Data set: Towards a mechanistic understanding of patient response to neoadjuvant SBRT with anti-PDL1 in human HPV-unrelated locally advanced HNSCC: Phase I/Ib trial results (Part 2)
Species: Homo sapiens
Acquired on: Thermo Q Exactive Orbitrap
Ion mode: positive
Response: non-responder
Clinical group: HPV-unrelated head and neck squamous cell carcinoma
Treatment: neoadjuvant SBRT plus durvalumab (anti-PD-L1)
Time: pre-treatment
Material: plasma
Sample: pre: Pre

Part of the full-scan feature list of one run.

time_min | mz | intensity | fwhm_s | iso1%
3.81 | 478.328 | 1.3e5 | 5 | -
3.81 | 811.667 | 1.3e5 | 3 | -
3.81 | 140.962 | 1.3e5 | 2 | -
3.81 | 108.523 | 1.2e5 | 3 | -
3.81 | 130.958 | 1.2e5 | 3 | -
3.81 | 108.961 | 1.1e5 | 5 | -
3.81 | 117.015 | 1.1e5 | 4 | -
3.81 | 114.516 | 1.1e5 | 2 | -
3.81 | 187.997 | 1.0e5 | 3 | -
3.81 | 106.952 | 9.8e4 | 2 | -
3.81 | 92.006 | 9.5e4 | 2 | -
3.81 | 434.304 | 9.1e4 | 4 | -
3.81 | 399.763 | 3.9e5 | 5 | 49
3.81 | 142.967 | 1.7e5 | 3 | -
3.81 | 141.951 | 1.2e5 | 4 | -
3.81 | 105.963 | 1.2e5 | 4 | -
3.81 | 206.008 | 1.1e5 | 2 | -
3.81 | 544.339 | 9.3e4 | 4 | -
3.82 | 131.023 | 1.9e5 | 3 | -
3.82 | 99.531 | 9.4e4 | 5 | -
3.82 | 171.959 | 4.7e5 | 18 | -
3.82 | 406.747 | 3.8e5 | 4 | 63
3.82 | 400.764 | 3.4e5 | 3 | -
3.82 | 133.993 | 3.4e5 | 8 | -
3.82 | 420.763 | 2.4e5 | 4 | 48
3.82 | 145.980 | 2.3e5 | 7 | -
3.82 | 297.646 | 2.3e5 | 4 | -
3.82 | 343.286 | 2.2e5 | 3 | -
3.82 | 150.988 | 1.9e5 | 3 | -
3.82 | 546.354 | 1.7e5 | 3 | -
3.82 | 129.524 | 1.6e5 | 4 | -
3.82 | 187.007 | 1.5e5 | 5 | -
3.82 | 289.631 | 1.4e5 | 3 | -
3.82 | 153.948 | 1.3e5 | 6 | -
3.82 | 380.255 | 1.2e5 | 2 | -
3.82 | 289.132 | 1.2e5 | 3 | -
3.82 | 193.999 | 1.0e5 | 5 | -
3.82 | 184.010 | 9.7e4 | 7 | -
3.83 | 182.018 | 4.3e5 | 11 | -
3.83 | 192.022 | 4.1e5 | 19 | -
3.83 | 142.987 | 3.0e5 | 16 | -
3.83 | 142.984 | 3.0e5 | 12 | -
3.83 | 100.956 | 2.4e5 | 7 | -
3.83 | 166.991 | 2.4e5 | 4 | -
3.83 | 173.030 | 1.6e5 | 9 | -
3.83 | 331.006 | 1.6e5 | 4 | -
3.83 | 379.243 | 8.6e4 | 3 | -
3.83 | 432.762 | 1.2e5 | 6 | -
3.83 | 133.063 | 1.1e5 | 6 | -
3.84 | 178.949 | 4.5e5 | 10 | -
3.84 | 137.037 | 1.7e5 | 5 | -
3.84 | 225.986 | 1.4e5 | 10 | -
3.85 | 124.087 | 4.6e5 | 9 | -
3.85 | 81.045 | 2.7e5 | 7 | -
3.85 | 79.498 | 2.2e5 | 17 | -
3.85 | 132.056 | 1.5e5 | 9 | -
3.85 | 125.964 | 1.5e5 | 4 | -
3.85 | 207.501 | 1.2e5 | 2 | -
3.85 | 349.007 | 1.2e5 | 3 | -
3.85 | 153.138 | 1.2e5 | 9 | -
3.85 | 289.980 | 1.1e5 | 3 | -
3.85 | 132.537 | 9.6e4 | 4 | -
3.85 | 92.006 | 9.0e4 | 2 | -
3.85 | 113.071 | 6.9e4 | 2 | -
3.85 | 140.011 | 6.8e4 | 3 | -
3.86 | 184.017 | 1.6e5 | 15 | -
3.86 | 202.010 | 1.4e5 | 10 | -
3.86 | 176.492 | 1.2e5 | 3 | -
3.86 | 125.956 | 9.4e4 | 3 | -
3.87 | 186.987 | 3.4e5 | 15 | -
3.87 | 117.028 | 3.4e5 | 1 | -
3.87 | 88.112 | 1.4e5 | 8 | -
3.87 | 224.992 | 1.4e5 | 5 | -
3.87 | 102.066 | 1.2e5 | 9 | -
3.87 | 219.981 | 1.0e5 | 9 | -
3.87 | 187.984 | 8.5e4 | 2 | -
3.87 | 134.032 | 7.5e4 | 4 | -
3.87 | 290.978 | 6.8e4 | 3 | -
3.88 | 72.937 | 1.6e5 | 6 | -
3.89 | 286.906 | 1.4e5 | 8 | -
3.89 | 284.910 | 3.9e5 | 9 | -
3.89 | 194.096 | 2.1e5 | 4 | -
3.89 | 85.067 | 9.2e4 | 5 | -
3.89 | 98.016 | 8.0e4 | 5 | -
3.89 | 325.881 | 5.8e4 | 2 | -
3.90 | 283.910 | 3.7e5 | 6 | -
3.90 | 131.035 | 3.6e5 | 2 | -
3.90 | 96.960 | 3.2e5 | 4 | -
3.90 | 202.973 | 3.1e5 | 3 | -
3.90 | 241.883 | 2.9e5 | 7 | -
3.90 | 195.087 | 2.8e5 | 17 | -
3.90 | 129.536 | 2.7e5 | 3 | -
3.90 | 325.937 | 2.4e5 | 6 | -
3.90 | 243.002 | 2.1e5 | 9 | -
3.90 | 244.000 | 1.9e5 | 4 | -
3.90 | 112.522 | 1.8e5 | 8 | -
3.90 | 326.880 | 1.3e5 | 8 | -
3.90 | 134.928 | 1.1e5 | 10 | -
3.90 | 217.954 | 1.1e5 | 4 | -
3.90 | 313.907 | 8.4e4 | 6 | -
3.90 | 193.006 | 7.7e4 | 3 | -
3.90 | 121.023 | 1.2e5 | 2 | -
3.91 | 72.937 | 3.2e5 | 2 | -
3.91 | 120.025 | 4.0e5 | 4 | -
3.91 | 241.001 | 3.4e5 | 4 | -
3.91 | 108.517 | 1.6e5 | 2 | -
3.91 | 329.006 | 1.5e5 | 11 | -
3.91 | 131.023 | 9.0e4 | 4 | -
3.91 | 89.001 | 8.0e4 | 3 | -
3.91 | 210.016 | 7.2e4 | 3 | -
3.91 | 239.117 | 7.2e4 | 2 | -
3.91 | 207.501 | 6.7e4 | 3 | -
3.92 | 303.883 | 7.7e4 | 5 | -
3.92 | 125.964 | 1.7e5 | 1 | -
3.92 | 258.886 | 9.8e4 | 14 | -
3.92 | 244.997 | 7.0e4 | 5 | -
3.92 | 328.878 | 6.9e4 | 4 | -
3.92 | 195.024 | 6.3e4 | 2 | -
3.92 | 159.983 | 6.2e4 | 4 | -
3.92 | 281.913 | 5.7e4 | 2 | -
3.92 | 761.588 | 5.5e4 | 2 | -
3.93 | 139.998 | 4.6e5 | 8 | -
3.93 | 157.994 | 4.6e5 | 14 | -
3.93 | 321.884 | 4.4e5 | 7 | -
3.93 | 183.985 | 4.2e5 | 7 | -
3.93 | 280.915 | 4.0e5 | 5 | -
3.93 | 173.956 | 3.6e5 | 12 | -
3.93 | 139.963 | 3.0e5 | 11 | -
3.93 | 133.927 | 2.7e5 | 11 | -
3.93 | 311.855 | 2.0e5 | 4 | -
3.93 | 113.518 | 1.8e5 | 3 | -
3.93 | 169.006 | 1.7e5 | 9 | -
3.93 | 159.986 | 1.5e5 | 14 | -
3.93 | 254.915 | 1.3e5 | 5 | -
3.93 | 341.853 | 1.3e5 | 5 | -
3.93 | 77.001 | 1.2e5 | 7 | -
3.93 | 173.953 | 1.2e5 | 2 | -
3.93 | 343.851 | 1.1e5 | 7 | -
3.93 | 95.973 | 7.6e4 | 5 | -
3.93 | 99.531 | 5.9e4 | 5 | -
3.93 | 166.991 | 4.2e5 | 3 | -
3.93 | 114.967 | 4.0e5 | 10 | -
3.93 | 72.937 | 3.9e5 | 4 | -
3.93 | 119.025 | 3.7e5 | 10 | -
3.93 | 310.854 | 3.0e5 | 8 | -
3.93 | 190.967 | 1.9e5 | 11 | -
3.93 | 197.013 | 1.3e5 | 13 | -
3.93 | 375.878 | 1.3e5 | 3 | -
3.93 | 319.888 | 1.2e5 | 6 | -
3.93 | 231.993 | 1.1e5 | 8 | -
3.93 | 339.855 | 1.1e5 | 3 | -
3.93 | 109.988 | 1.1e5 | 3 | -
3.93 | 178.026 | 1.1e5 | 6 | -
3.93 | 115.979 | 1.0e5 | 9 | -
3.93 | 114.961 | 9.9e4 | 7 | -
3.93 | 486.960 | 9.3e4 | 8 | -
3.93 | 211.003 | 8.1e4 | 4 | -
3.93 | 220.040 | 8.0e4 | 10 | -
3.93 | 144.043 | 6.4e4 | 2 | -
3.94 | 147.984 | 1.5e5 | 8 | -
3.94 | 285.893 | 9.4e4 | 9 | -
3.94 | 324.882 | 7.2e4 | 3 | -
3.94 | 125.956 | 6.6e4 | 4 | -
3.94 | 300.826 | 6.3e4 | 3 | -
3.95 | 323.882 | 1.5e5 | 14 | -
3.95 | 107.517 | 1.4e5 | 9 | -
3.95 | 312.854 | 1.4e5 | 6 | -
3.95 | 313.853 | 1.3e5 | 9 | -
3.95 | 214.981 | 1.2e5 | 2 | -
3.95 | 69.495 | 8.7e4 | 2 | -
3.95 | 117.529 | 8.3e4 | 7 | -
3.95 | 330.876 | 6.6e4 | 2 | -
3.96 | 165.007 | 8.5e4 | 9 | -
3.96 | 103.955 | 2.4e5 | 11 | -
3.96 | 175.492 | 2.4e5 | 10 | -
3.96 | 81.520 | 2.3e5 | 15 | -
3.96 | 119.523 | 2.0e5 | 9 | -
3.96 | 92.006 | 8.9e4 | 4 | -
3.96 | 228.013 | 8.8e4 | 10 | -
3.96 | 243.038 | 7.9e4 | 12 | -
3.97 | 98.961 | 4.5e5 | 5 | -
3.97 | 125.529 | 4.4e5 | 13 | -
3.97 | 287.979 | 4.2e5 | 11 | -
3.97 | 320.884 | 3.6e5 | 4 | -
3.97 | 145.985 | 2.9e5 | 15 | -
3.97 | 197.037 | 2.3e5 | 10 | -
3.97 | 129.959 | 2.2e5 | 10 | -
3.97 | 290.886 | 1.9e5 | 4 | -
3.97 | 313.928 | 1.6e5 | 10 | -
3.97 | 142.962 | 1.6e5 | 10 | -
3.97 | 142.959 | 1.4e5 | 11 | -
3.97 | 187.984 | 1.0e5 | 5 | -
3.97 | 141.951 | 1.0e5 | 10 | -
3.97 | 336.909 | 9.7e4 | 14 | -
3.97 | 195.024 | 8.8e4 | 6 | -
3.97 | 168.994 | 8.0e4 | 5 | -
3.97 | 125.956 | 7.7e4 | 2 | -
3.97 | 391.284 | 7.4e4 | 3 | -
3.97 | 184.485 | 7.0e4 | 2 | -
3.97 | 225.991 | 5.5e4 | 3 | -
